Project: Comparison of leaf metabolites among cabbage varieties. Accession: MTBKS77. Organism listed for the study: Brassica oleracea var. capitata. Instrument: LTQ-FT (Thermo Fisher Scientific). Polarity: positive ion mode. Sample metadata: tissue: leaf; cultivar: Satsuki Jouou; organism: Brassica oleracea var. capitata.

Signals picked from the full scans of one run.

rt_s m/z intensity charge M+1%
317 312.998 4.8e4 - -
317 1119.728 3.3e4 1 43
317 641.272 2.9e4 - -
317 541.280 2.8e4 - -
317 1104.710 2.2e4 - -
317 269.948 2.0e4 - -
317 821.910 1.6e4 - -
317 313.992 1.6e4 - -
317 1101.770 1.3e4 - -
317 608.275 1.1e4 - -
317 818.366 1.0e4 2 83
317 1495.732 9.1e3 - -
317 376.029 8.3e3 - -
317 378.028 7.3e3 - -
319 311.988 1.9e4 - -
319 235.185 1.1e4 - -
323 312.997 1.3e4 - -
325 376.040 4.4e4 - -
329 540.612 5.8e4 3 116
329 311.991 2.5e4 - -
329 1104.710 1.9e4 - -
329 579.270 1.9e4 - -
329 811.879 1.8e4 - -
329 818.365 1.7e4 - -
329 1362.767 1.6e4 - -
329 611.265 1.1e4 - -
329 1118.648 6.9e3 - -
331 1360.764 4.2e4 2 178
331 1362.267 3.4e4 - -
331 380.033 2.8e4 - -
331 834.409 2.6e4 - -
331 309.986 1.6e4 - -
331 657.266 1.3e4 - -
331 610.239 1.3e4 - -
331 267.953 7.6e3 - -
341 235.176 3.4e4 1 22
341 1101.770 1.4e4 1 94
341 609.229 1.0e4 - -
341 308.977 9.9e3 - -
341 267.945 8.2e3 - -
341 1279.561 7.8e3 - -
343 312.998 6.0e4 - -
343 380.032 5.2e4 - -
343 641.272 5.0e4 - -
343 1114.554 4.5e4 2 147
343 607.266 3.6e4 1 40
343 570.326 3.3e4 2 88
343 811.340 3.2e4 - -
343 309.986 3.1e4 - -
343 269.948 3.1e4 - -
343 657.266 2.9e4 - -
343 579.271 2.8e4 - -
343 311.988 1.7e4 1 23
343 1495.734 1.7e4 - -
343 1080.224 1.5e4 3 114
343 306.980 1.3e4 - -
343 608.266 1.3e4 - -
343 1361.716 1.1e4 - -
343 235.173 1.0e4 - -
343 235.186 9.7e3 - -
343 1123.056 9.4e3 - -
343 822.412 9.1e3 - -
343 829.391 9.1e3 - -
343 1123.534 8.7e3 1 57
344 311.992 2.7e4 1 15
344 1102.619 1.3e4 - -
344 378.025 7.7e3 - -
346 265.952 1.4e4 - -
349 609.238 3.3e4 - -
355 1101.618 2.7e4 - -
355 311.998 2.0e4 - -
355 236.182 1.9e4 - -
355 376.033 1.8e4 - -
355 265.949 9.2e3 - -
355 307.987 8.2e3 - -
355 1124.756 7.8e3 - -
355 312.005 7.4e3 - -
358 376.039 3.9e4 - -
361 311.001 2.6e4 - -
374 380.032 4.8e4 - -
374 203.150 2.5e4 - -
375 147.076 5.0e4 - -
375 385.109 4.2e4 - -
375 727.226 3.4e4 - -
375 684.255 1.6e4 - -
377 384.150 5.1e4 - -
377 1139.651 3.6e4 - -
377 377.041 3.6e4 - -
377 152.037 2.9e4 - -
377 219.026 2.0e4 - -
379 381.035 1.4e4 - -
380 382.082 4.3e4 - -
380 476.161 4.1e4 - -
380 475.176 3.3e4 - -
380 383.077 3.3e4 - -
380 360.140 3.0e4 - -
383 343.122 3.4e4 - -
384 724.199 5.4e4 - -
384 361.153 5.0e4 - -
384 364.269 4.7e4 - -
